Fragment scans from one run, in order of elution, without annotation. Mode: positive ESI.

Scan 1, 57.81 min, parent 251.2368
<mz_array>40.9310 55.0150 57.0241 58.9381 81.0780 86.0030 95.0210 97.0060 98.9441 104.9850 109.0020 117.1350 120.0760 121.0800 123.0810 137.0550 138.9341 147.0691 149.0020 153.0470 163.0610 175.0280 177.0830 190.9751 195.1280 205.2510 228.0211 233.2130</mz_array>
<intensity_array>3 2 10 100 2 4 11 2 21 3 2 3 9 4 2 2 2 2 28 5 4 5 2 4 3 3 2 18</intensity_array>

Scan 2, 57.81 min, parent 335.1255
<mz_array>56.9241 69.0560 81.9631 85.0530 88.9720 90.9511 115.8390 121.0680 133.0920 136.9190 144.9480 149.0130 173.0550 177.0871 179.0821 189.1190 201.1330 213.9390 217.0651 219.1310 222.8470 241.1010 245.9540 274.9810 279.0240 289.0721 307.0030 317.3111</mz_array>
<intensity_array>15 11 11 34 9 9 12 63 18 12 9 100 9 16 14 12 10 9 14 10 10 17 20 23 11 24 12 36</intensity_array>

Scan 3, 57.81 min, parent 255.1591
<mz_array>55.0050 57.0220 67.0261 69.0610 71.0350 83.1000 94.9970 97.0901 105.0401 109.0300 111.1000 114.0641 121.0910 123.1050 125.0711 133.1560 142.1031 145.1111 152.9220 155.1891 157.0731 195.0801 198.9841 201.0450 209.1951 213.2011 227.0721 237.1300</mz_array>
<intensity_array>31 100 12 71 21 50 29 34 12 22 16 41 21 11 28 13 30 12 19 16 18 17 24 13 13 15 27 22</intensity_array>

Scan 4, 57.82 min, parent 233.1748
<mz_array>56.9570 58.9991 69.0730 81.0060 95.0141 100.1001 101.0080 105.0551 109.0400 121.0101 133.0260 134.8650 143.0661 144.9470 148.8600 158.8390 161.0381 162.9180 170.9570 173.0831 187.1230 190.9780 194.9390 205.1031 214.9050 215.2320 216.8681 219.0230</mz_array>
<intensity_array>100 36 32 33 42 17 14 22 19 23 21 20 15 55 22 22 23 45 27 26 21 15 27 37 16 26 35 46</intensity_array>

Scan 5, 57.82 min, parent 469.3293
<mz_array>86.0790 127.1710 141.9930 143.1750 146.8590 169.1990 169.8941 195.0740 202.0441 211.2301 214.1491 228.9270 234.9451 238.0841 259.0490 277.2771 307.2810 321.3500 323.1870 326.3410 340.1620 367.0630 402.4710 407.1490 416.7930 433.2580 441.3241 452.3190</mz_array>
<intensity_array>90 80 79 68 60 38 51 59 42 51 64 59 46 64 62 100 39 75 60 47 47 83 71 40 44 42 56 55</intensity_array>

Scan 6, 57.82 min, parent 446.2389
<mz_array>56.9300 71.1031 73.0150 75.0141 85.0870 91.1071 91.9651 92.9330 99.0900 100.0831 148.9650 150.9751 167.0960 168.0690 169.1011 203.1440 222.9880 225.1720 326.9070 327.2890 340.9311 342.7851 343.1870 359.0710 359.7950 360.2841 361.0540 429.4141</mz_array>
<intensity_array>13 19 15 4 21 16 3 3 21 6 100 5 24 4 2 2 4 6 4 2 4 6 4 10 4 4 58 2</intensity_array>

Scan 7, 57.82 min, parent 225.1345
<mz_array>54.9611 56.9390 67.0050 69.0170 78.9740 81.0171 82.9660 85.0260 95.1320 97.0680 99.0300 105.0630 107.1400 109.1040 123.1090 127.1110 132.9741 137.0141 146.9820 151.1011 154.9410 165.0710 169.0301 197.0591 207.2630 208.8460 209.2630 210.9290</mz_array>
<intensity_array>100 4 1 5 11 35 2 2 5 2 3 46 1 3 2 1 2 2 5 2 2 1 2 5 3 5 2 2</intensity_array>

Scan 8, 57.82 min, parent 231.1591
<mz_array>42.9090 56.9170 67.0500 68.9400 70.9940 80.9811 94.9930 100.0770 111.0810 117.0240 121.1211 123.0610 129.0291 133.1270 135.0111 149.1160 157.1480 158.8130 161.0370 171.1480 175.0120 185.1110 186.9761 189.0070 202.9580 213.2330 215.9801 220.9401</mz_array>
<intensity_array>25 89 27 53 30 39 53 44 33 31 69 42 27 74 45 37 56 29 43 34 100 59 29 57 25 67 26 31</intensity_array>

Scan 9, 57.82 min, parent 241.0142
<mz_array>54.9631 56.9980 57.8880 68.9701 82.0390 85.1090 86.0281 88.0580 90.9921 109.0261 114.0600 121.1041 126.0471 129.8721 139.8671 148.9781 153.9611 158.0320 159.9550 169.0230 175.8690 185.1160 189.2110 197.9270 207.1890 214.0800 216.0030 224.1390</mz_array>
<intensity_array>37 41 13 19 18 23 56 31 16 14 14 20 54 33 16 14 34 72 43 28 18 14 16 16 19 23 100 21</intensity_array>

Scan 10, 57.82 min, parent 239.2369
<mz_array>44.9610 55.0220 56.9870 58.9760 69.0100 70.9430 73.0620 81.0881 83.0960 85.0950 88.9620 91.0360 94.9950 105.0401 106.9770 121.1221 123.1220 133.1780 137.0020 149.0050 151.1030 161.1150 163.0771 165.1030 168.9720 203.1120 211.1271 221.1461</mz_array>
<intensity_array>34 5 17 9 5 5 46 6 10 4 41 76 18 48 4 4 15 9 10 6 5 4 14 7 6 6 6 100</intensity_array>

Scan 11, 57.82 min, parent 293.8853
<mz_array>42.9220 71.1030 101.0321 102.0590 107.1240 123.0770 131.0740 132.0620 155.8590 157.0191 157.9450 161.0840 164.0121 171.1710 175.0290 180.8540 182.1390 184.2271 195.8900 217.0961 221.1170 232.9311 235.2070 251.0971 251.7410 252.0600 267.1970 275.8720</mz_array>
<intensity_array>21 27 90 77 17 27 21 25 53 79 22 100 49 83 29 45 24 23 24 18 74 33 30 22 20 74 19 31</intensity_array>

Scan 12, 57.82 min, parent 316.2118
<mz_array>54.9240 57.0040 71.0080 82.0441 83.0981 84.9920 93.1300 97.0490 99.0461 101.9940 115.9851 120.8710 139.1270 140.1400 149.0610 150.1420 151.0250 155.1621 203.0720 204.1770 216.0721 227.1481 244.1281 256.1040 257.2661 259.9140 281.0821 298.2590</mz_array>
<intensity_array>51 100 28 46 42 45 28 27 48 74 26 38 51 51 77 30 30 31 73 71 62 91 26 26 31 58 26 47</intensity_array>

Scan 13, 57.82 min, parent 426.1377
<mz_array>56.9571 69.0321 71.0100 81.0331 93.0210 97.1300 107.0730 111.0600 121.1090 139.0890 149.0520 157.0720 167.0480 185.1091 203.1501 203.8680</mz_array>
<intensity_array>9 2 14 3 1 3 1 2 13 29 3 3 2 26 100 2</intensity_array>

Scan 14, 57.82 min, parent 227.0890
<mz_array>52.9490 54.9380 56.9260 69.0421 70.9341 72.9911 81.0120 83.0441 85.0321 93.0420 95.0100 99.1080 100.1331 102.9091 107.0160 121.0370 123.0961 135.0590 139.0771 185.1150 209.2370</mz_array>
<intensity_array>1 100 2 2 2 21 2 51 1 1 3 1 2 1 1 5 1 1 1 1 3</intensity_array>

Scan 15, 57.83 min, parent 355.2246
<mz_array>54.9820 67.0160 71.0080 72.9631 75.0830 85.0730 88.0961 91.0611 92.8970 95.0130 99.0841 137.0311 187.2351 199.1190 211.0541 217.0331 241.0720 266.9650 268.9900 270.9671 284.1230 284.9530 302.9520 313.1291 320.2921 339.0810</mz_array>
<intensity_array>2 1 2 72 2 3 1 73 2 2 1 1 1 2 2 1 1 2 17 1 1 100 5 1 2 2</intensity_array>

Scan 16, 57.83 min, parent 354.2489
<mz_array>57.0060 58.9090 72.9200 85.1190 86.9680 88.1130 99.0291 100.1191 101.1150 103.0270 119.0650 123.0800 135.0430 136.9861 138.8610 155.1470 188.0270 209.9781 212.9731 234.8690 239.8720 249.0260 250.0611 263.0760 272.9800 300.8860 308.9830 309.8440</mz_array>
<intensity_array>42 46 16 9 100 18 19 16 17 42 8 7 8 10 9 8 8 10 7 11 7 7 11 9 8 8 16 8</intensity_array>

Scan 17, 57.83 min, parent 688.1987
<mz_array>91.0800 150.9960 152.8421 240.0790 254.0110 294.1560 299.1551 356.3751 357.3500 359.0230 360.0070 360.9640 361.8010 373.0960 396.2820 398.4050 431.1611 432.1540 432.9830 439.9950 453.9810 515.1500 529.6360 598.1031 620.0700 626.3691 627.5630 641.9380</mz_array>
<intensity_array>61 39 28 30 37 32 29 60 31 74 41 52 84 49 28 33 40 48 69 97 31 27 100 48 40 70 37 47</intensity_array>

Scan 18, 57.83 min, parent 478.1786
<mz_array>72.9611 149.0381 151.0590 167.0141 168.9560 221.0730 221.9931 223.0550 225.0031 226.0270 227.0630 239.0861 240.0410 241.0180 283.0331 294.8430 295.2380 296.1190 297.0540 299.1060 300.1090 300.9850 301.3151 356.9711 369.0320 370.2170 371.0731 371.4550</mz_array>
<intensity_array>23 49 21 40 23 60 26 52 74 26 82 95 34 81 23 17 22 21 95 48 40 44 31 19 21 18 100 13</intensity_array>

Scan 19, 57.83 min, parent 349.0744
<mz_array>57.0040 58.9210 60.0680 85.0340 99.1241 110.1120 111.1290 113.1010 118.9721 123.0610 132.9850 143.0480 145.0000 147.1270 149.0081 203.8810 210.0770 214.9800 229.0380 257.2340 270.1071 270.8981 285.3300 288.7260 303.3121 305.1001 331.0310 349.0760</mz_array>
<intensity_array>13 3 4 7 4 3 3 4 6 3 3 3 3 100 14 3 3 3 16 3 3 4 3 3 4 3 10 17</intensity_array>

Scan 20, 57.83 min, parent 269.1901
<mz_array>56.9880 69.0881 71.0860 81.0390 82.9810 85.0230 95.0731 97.0700 99.0070 109.0820 111.0930 113.0561 125.1380 152.9031 156.9240 178.9361 208.9381 241.0681</mz_array>
<intensity_array>9 4 3 4 5 2 1 3 100 1 2 1 2 1 1 1 1 2</intensity_array>

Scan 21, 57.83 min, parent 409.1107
<mz_array>82.9551 110.9350 136.0931 142.0570 147.9200 168.2040 195.9561 218.1271 229.0111 229.8881 244.0170 251.1120 268.8351 269.9240 271.9250 278.1310 283.6931 289.9071 307.2690 310.9810 327.7010 339.7701 347.0230 366.0121 373.9340 380.0360 382.1120 393.4670</mz_array>
<intensity_array>33 21 45 69 44 23 45 66 100 65 29 28 28 24 65 39 21 37 27 29 38 30 27 27 43 40 22 40</intensity_array>

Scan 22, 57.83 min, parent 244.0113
<mz_array>55.0360 55.9430 57.9120 69.0590 72.9640 84.8811 103.0491 112.0120 114.0171 116.0300 116.9380 130.0051 131.9250 133.8701 141.0010 141.8830 157.8130 159.9171 161.8951 169.9890 177.9700 187.9450 213.9330 215.9980 225.9560 232.0660 233.8221 234.2450</mz_array>
<intensity_array>88 3 4 4 25 22 8 30 5 4 8 19 13 6 6 5 21 100 6 6 6 10 10 38 10 7 7 4</intensity_array>

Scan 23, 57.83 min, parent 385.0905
<mz_array>72.9320 90.9761 98.9300 123.1131 148.9810 159.8790 167.0230 170.0140 171.9650 187.9071 210.8550 215.9921 217.9761 221.1120 223.0320 225.0130 225.7511 227.0310 228.9540 239.0341 244.0130 261.9181 280.9710 281.2821 282.9450 295.0991 299.0150 313.0430</mz_array>
<intensity_array>14 17 10 1 20 5 16 1 2 1 1 3 1 35 2 100 2 15 2 47 7 1 3 2 3 16 21 7</intensity_array>

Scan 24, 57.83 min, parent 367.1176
<mz_array>54.9641 56.9560 59.0550 69.0860 72.8980 74.9530 82.9660 84.9210 97.0680 100.9371 102.8691 116.9540 125.1020 151.0781 213.2730 222.9380 225.9700 240.8300 243.2431 244.0470 254.2261 262.7641 273.0110 285.2350 297.1750 309.9221 334.7860 350.2130</mz_array>
<intensity_array>3 7 17 6 2 2 2 19 2 4 8 2 4 3 2 3 53 3 3 100 3 3 2 3 2 2 2 2</intensity_array>

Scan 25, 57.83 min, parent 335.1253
<mz_array>69.0461 72.9730 97.0590 117.0861 127.8800 148.9040 149.8890 166.8650 173.0191 190.9930 195.0060 212.8250 215.0831 221.0981 226.0600 230.8261 235.9700 239.1660 241.0821 249.1900 270.0320 272.9500 290.9940 291.9480 300.0970 307.8500 318.2170 319.8030</mz_array>
<intensity_array>30 100 28 34 28 32 56 27 30 39 57 54 44 29 53 27 36 56 45 36 30 45 30 27 34 50 58 29</intensity_array>

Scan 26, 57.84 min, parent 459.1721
<mz_array>72.9980 90.9540 149.0380 149.9801 167.0250 168.0561 221.0190 222.0091 225.1581 225.8900 226.2211 227.0711 227.9591 238.9350 239.2581 240.0490 282.0240 285.0310 296.1460 299.0480 299.3611 299.9930 314.1950 355.2630 369.4220 370.0050 370.3640 414.0201</mz_array>
<intensity_array>25 46 73 43 81 9 70 42 100 30 45 13 26 44 45 42 26 8 24 32 28 64 17 12 8 18 8 11</intensity_array>

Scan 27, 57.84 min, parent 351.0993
<mz_array>56.9341 66.9611 80.9781 85.0680 90.9051 98.9800 101.0150 105.0740 111.0400 112.0140 120.9841 140.9670 174.9630 185.1260 186.9141 203.0651 207.2360 219.9330 223.0770 227.7840 228.1750 231.2340 245.9360 249.0110 273.8730 275.1380 285.1341 304.8940</mz_array>
<intensity_array>7 5 5 13 6 12 83 5 6 8 6 6 6 6 10 12 7 6 5 14 100 8 5 12 5 7 7 11</intensity_array>

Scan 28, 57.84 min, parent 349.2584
<mz_array>56.9120 58.9931 69.0000 81.0440 83.0141 92.9500 97.1330 99.0861 99.9310 111.1530 119.1051 125.0470 131.0241 137.1810 147.0550 148.9841 151.8110 162.9501 209.1651 215.2150 221.1431 229.0030 246.9970 251.1980 271.1300 302.8361 307.1871 331.4050</mz_array>
<intensity_array>30 9 4 5 4 5 8 17 11 6 5 4 4 7 100 24 3 3 5 6 4 35 9 5 4 4 5 7</intensity_array>

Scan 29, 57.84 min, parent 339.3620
<mz_array>56.9210 68.9691 71.0970 83.0180 85.0270 97.1251 109.0811 111.1511 114.9840 123.0881 125.1610 135.0950 142.1010 153.1681 155.0410 163.0511 165.1090 173.1181 182.0710 201.1291 213.0981 226.2680 257.1810 267.1430 283.1980 284.9160 321.1370 334.9150</mz_array>
<intensity_array>100 73 21 23 23 31 11 25 13 10 15 14 15 21 14 9 12 17 9 20 12 17 15 12 15 12 25 8</intensity_array>

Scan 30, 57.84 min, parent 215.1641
<mz_array>54.9930 56.9560 69.0300 71.0671 72.8820 81.0320 82.9910 95.0740 96.9850 98.9490 100.0610 101.1240 107.0620 109.0470 121.0240 123.0141 127.0500 128.0660 128.9460 141.9360 145.0831 154.9841 159.0990 168.9170 173.1601 180.1891 186.9520 197.0771</mz_array>
<intensity_array>20 16 12 7 7 9 7 19 6 10 47 7 7 14 100 8 12 26 8 7 9 6 18 6 7 21 13 15</intensity_array>

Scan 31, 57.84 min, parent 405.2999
<mz_array>56.9851 70.9660 85.1210 91.1141 99.0520 148.9460 166.9570 222.1240 223.0831 224.0550 225.2000 225.7511 227.0030 228.0240 239.8820 240.8921 242.0020 254.9360 296.1260 296.8800 297.9060 298.2530 299.9671 300.8781 301.3430 301.7070 302.1420 387.3011</mz_array>
<intensity_array>41 54 19 17 28 68 25 40 42 42 16 39 100 75 35 45 34 17 17 26 35 42 15 15 30 16 20 22</intensity_array>

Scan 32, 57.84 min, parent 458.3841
<mz_array>68.9700 80.9390 88.0720 127.1680 134.1260 154.9260 156.9880 181.0391 183.0880 199.0490 203.1590 214.2650 216.1470 223.0170 239.1721 242.0600 261.0980 269.8490 272.8520 294.1130 299.9480 326.3090 332.0130 338.2870 356.1410 386.2211 431.3611 441.1250</mz_array>
<intensity_array>5 5 12 100 5 5 7 12 6 11 14 5 5 5 8 6 6 6 8 5 6 7 5 5 9 8 5 13</intensity_array>

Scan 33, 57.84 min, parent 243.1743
<mz_array>54.9100 56.8970 71.0110 81.0350 84.9510 88.0010 97.0000 102.0160 105.0111 109.0100 111.0391 113.0890 117.0090 121.0390 123.0680 135.1181 145.1020 149.0581 156.0501 156.9350 158.9350 171.0921 173.1020 187.2080 197.2190 198.9780 201.9670 225.0360</mz_array>
<intensity_array>100 49 18 24 14 14 20 60 21 16 13 44 45 12 13 17 15 27 22 12 31 14 17 15 25 15 15 24</intensity_array>

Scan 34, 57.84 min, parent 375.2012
<mz_array>56.9980 58.9810 73.0600 74.9511 86.0131 91.0640 97.0480 98.9931 111.0550 125.0390 149.0470 172.8790 184.8711 191.1100 205.0570 214.2360 221.1501 226.1781 251.8810 272.9680 286.8550 287.3590 288.9331 329.3250 346.9281 357.2570 358.1610 358.8961</mz_array>
<intensity_array>6 7 21 13 13 22 6 100 9 9 7 7 8 6 11 18 10 10 10 6 13 10 14 15 7 27 9 6</intensity_array>

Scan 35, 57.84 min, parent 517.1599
<mz_array>75.0010 90.9641 127.1551 148.9801 210.9841 221.1540 224.9860 239.0850 239.9240 241.1711 257.2601 268.9450 293.9211 294.3230 295.0540 300.0201 327.2870 350.3790 355.0341 398.0190 411.3530 415.2980 429.3470 464.2310 488.8331 499.0291 499.7330 508.3360</mz_array>
<intensity_array>9 15 6 19 6 62 100 83 6 7 10 12 7 6 21 7 8 7 19 6 13 9 6 6 11 12 9 13</intensity_array>

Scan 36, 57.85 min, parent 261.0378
<mz_array>70.9951 96.9780 99.0471 121.1551 135.0450 144.8760 156.0940 159.9160 161.9681 163.0220 164.1261 169.9371 173.0291 202.0141 204.0350 215.8240 216.1900 217.0510 218.1061 218.7710 219.1011 219.8840 220.2620 226.0930 227.1870 234.0361 244.2091 244.9801</mz_array>
<intensity_array>10 12 100 10 11 16 13 62 16 37 13 11 13 24 11 15 33 19 23 18 35 19 12 16 27 27 45 14</intensity_array>

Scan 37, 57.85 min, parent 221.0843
<mz_array>44.9440 57.0290 69.0340 72.9730 74.0470 74.9870 88.9890 92.0411 92.9710 95.0421 99.0530 107.0310 108.9480 121.0630 135.1120 148.9411 152.9951 163.0240 165.0540 166.9521 177.0771 181.0140 195.0710 204.9170 205.2400 208.8150 209.1171 211.0461</mz_array>
<intensity_array>4 3 2 20 2 8 2 3 10 2 2 2 3 5 2 100 2 3 2 2 6 2 2 2 2 3 3 2</intensity_array>

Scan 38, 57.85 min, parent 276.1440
<mz_array>68.9920 82.9110 84.0710 84.8990 93.0730 98.9761 101.9870 111.1280 125.0360 133.0570 135.0980 160.0411 174.0771 175.1280 178.8690 182.9180 184.0971 186.8330 203.9770 212.9370 214.7950 218.0430 220.2611 222.1490 233.8600 243.1910 257.9560 259.0930</mz_array>
<intensity_array>7 6 10 14 7 100 6 10 7 6 9 10 6 6 15 6 9 6 13 10 8 6 7 17 7 6 6 16</intensity_array>

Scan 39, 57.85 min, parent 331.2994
<mz_array>54.9260 56.9750 73.0281 78.9021 83.0470 91.0310 98.9620 108.0800 108.9750 116.9961 135.0811 148.9750 158.9170 161.0480 175.1261 177.1490 214.8891 217.0830 218.1920 223.2110 223.9580 227.2030 228.9600 231.0420 242.0080 270.7380 271.0640 313.2180</mz_array>
<intensity_array>3 10 4 3 11 12 100 5 5 7 3 8 4 3 3 6 5 3 3 4 7 5 17 5 3 3 9 7</intensity_array>

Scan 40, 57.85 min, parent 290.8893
<mz_array>57.0520 59.9910 68.9800 83.0570 109.0580 120.9581 135.0881 141.0730 141.9411 147.9170 150.9071 187.0040 196.8780 198.0291 199.2021 206.8701 211.1410 213.9571 221.9831 223.1930 236.1320 242.0840 246.0320 250.2081 250.9371 256.9200 262.1450 274.2501</mz_array>
<intensity_array>32 40 34 34 35 100 46 30 79 29 85 31 38 44 34 36 30 47 30 27 41 42 28 48 43 36 61 66</intensity_array>

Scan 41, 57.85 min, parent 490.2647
<mz_array>56.9170 72.9930 86.1000 99.0600 100.0881 130.8241 198.7650 228.1440 242.0430 242.9881 244.9380 251.8040 311.9621 312.7630 315.1810 323.1611 349.0920 354.9420 371.1980 374.0120 401.0920 401.8071 412.1741 420.2070 444.0391 449.1720 458.9910 473.2810</mz_array>
<intensity_array>7 12 11 100 29 8 14 9 7 14 7 9 11 7 8 9 18 8 15 11 9 40 14 24 9 7 8 9</intensity_array>

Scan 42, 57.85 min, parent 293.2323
<mz_array>57.0050 58.9600 69.0120 70.9741 84.9830 90.9930 95.0901 98.9961 101.0900 101.9761 109.0780 111.0571 123.0410 137.0960 146.9360 148.9380 161.0480 163.1221 191.2031 193.1040 202.1610 209.1730 215.1270 217.0640 219.1150 221.8810 234.7561 275.1151</mz_array>
<intensity_array>7 7 4 2 5 2 4 2 100 3 3 3 9 3 2 12 3 3 5 6 5 5 4 2 5 3 3 5</intensity_array>

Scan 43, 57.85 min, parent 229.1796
<mz_array>54.9340 56.8910 69.0411 73.0051 81.0020 83.0590 84.9781 88.0181 89.0540 95.0450 97.0450 99.1211 100.0721 104.9830 108.0240 109.1251 111.0740 114.0951 115.1050 123.0570 135.0861 144.9340 151.0170 159.1630 183.1250 187.1501 201.1241 211.1590</mz_array>
<intensity_array>14 4 25 4 5 6 3 10 4 5 3 3 100 4 23 4 3 10 8 4 2 3 9 3 3 2 3 4</intensity_array>

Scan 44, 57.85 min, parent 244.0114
<mz_array>54.9370 57.9921 69.0630 86.0691 97.0930 99.0490 104.9490 110.9741 113.9331 115.0601 131.9080 133.0370 133.8940 144.9330 145.9080 159.8230 161.9760 162.8990 163.9410 169.0191 172.0071 179.8761 189.9451 216.0490 218.0950 227.9490 229.1051 236.0450</mz_array>
<intensity_array>6 5 57 9 14 9 9 5 31 100 15 5 15 10 13 15 78 12 15 6 9 6 8 10 55 12 5 9</intensity_array>

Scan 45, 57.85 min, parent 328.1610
<mz_array>56.9370 69.0231 72.0770 73.0270 83.0910 83.9260 85.0630 91.0941 95.0160 98.9190 111.0360 139.1030 152.9071 154.0470 163.8990 221.0701 225.0370 227.0370 229.0910 230.1921 234.2660 238.2391 239.0520 241.1361 246.9500 257.3000 275.1540 282.1211</mz_array>
<intensity_array>4 4 4 8 2 2 2 6 2 16 3 2 4 4 3 73 39 3 3 2 3 3 100 3 2 2 2 2</intensity_array>

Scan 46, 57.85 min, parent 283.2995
<mz_array>54.8941 57.0410 88.0250 142.0090 210.9560</mz_array>
<intensity_array>10 1 38 100 1</intensity_array>

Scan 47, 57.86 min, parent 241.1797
<mz_array>54.8970 56.9600 68.9821 71.0450 72.9500 81.0630 83.0581 85.0171 85.9860 87.0210 94.9900 109.0710 111.1241 113.9300 121.0170 123.0031 127.0480 135.0190 137.0200 140.8571 145.1060 148.9490 157.0141 185.1120 190.0960 196.8890 213.0221 222.9900</mz_array>
<intensity_array>58 100 77 42 21 36 92 40 47 27 41 77 28 22 23 25 27 26 22 23 26 26 45 34 21 68 64 53</intensity_array>

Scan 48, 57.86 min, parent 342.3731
<mz_array>56.9440 66.8850 71.0660 73.0010 73.9431 85.1190 91.0380 91.8770 99.0390 99.9690 111.1291 123.1490 128.9480 129.9210 137.1500 139.1200 224.1090 253.0610 269.9160 285.1581 286.0590 299.9800 300.8241 307.3671 324.3591 325.1830 326.0231 336.3770</mz_array>
<intensity_array>28 4 9 13 19 11 10 7 100 53 7 5 6 4 4 9 4 5 8 6 6 6 5 9 9 9 8 5</intensity_array>

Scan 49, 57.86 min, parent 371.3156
<mz_array>71.0230 72.9620 74.9691 91.0010 93.0290 99.0220 101.1100 111.0750 112.0351 128.8840 129.9941 146.9580 147.9321 148.9760 150.8860 169.0480 187.0550 271.0970 285.0901 285.7400 286.1570 286.9141 301.1100 302.3531 302.8720 303.3430 355.2810 357.1330</mz_array>
<intensity_array>17 67 10 79 13 9 12 26 19 9 11 15 10 20 10 15 16 9 40 15 11 100 21 12 12 14 33 73</intensity_array>

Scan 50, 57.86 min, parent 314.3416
<mz_array>56.9100 69.0681 79.0470 81.1111 83.0251 91.0421 92.0920 97.1050 98.9840 100.0150 107.1051 109.0791 111.1040 123.1240 125.0961 148.9630 150.0090 153.0180 224.1851 225.1021 225.8120 227.9611</mz_array>
<intensity_array>4 2 6 46 1 73 46 3 12 4 3 1 1 2 2 28 24 4 1 100 3 1</intensity_array>

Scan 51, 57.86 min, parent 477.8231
<mz_array>74.9571 91.0140 149.1650 166.9450 167.9770 183.2160 222.9880 225.7850 226.9641 227.9890 239.1140 239.9511 240.7540 262.8180 298.0720 299.7471 300.1830 300.7220 301.1051 308.7880 314.2120 321.0680 355.8750 358.0880 372.0630 438.1400 440.8580 461.3880</mz_array>
<intensity_array>18 20 42 25 25 15 18 15 47 29 18 64 26 19 35 26 52 19 29 14 14 17 33 19 100 18 18 15</intensity_array>

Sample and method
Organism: Homo sapiens
Mass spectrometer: Orbitrap Eclipse
This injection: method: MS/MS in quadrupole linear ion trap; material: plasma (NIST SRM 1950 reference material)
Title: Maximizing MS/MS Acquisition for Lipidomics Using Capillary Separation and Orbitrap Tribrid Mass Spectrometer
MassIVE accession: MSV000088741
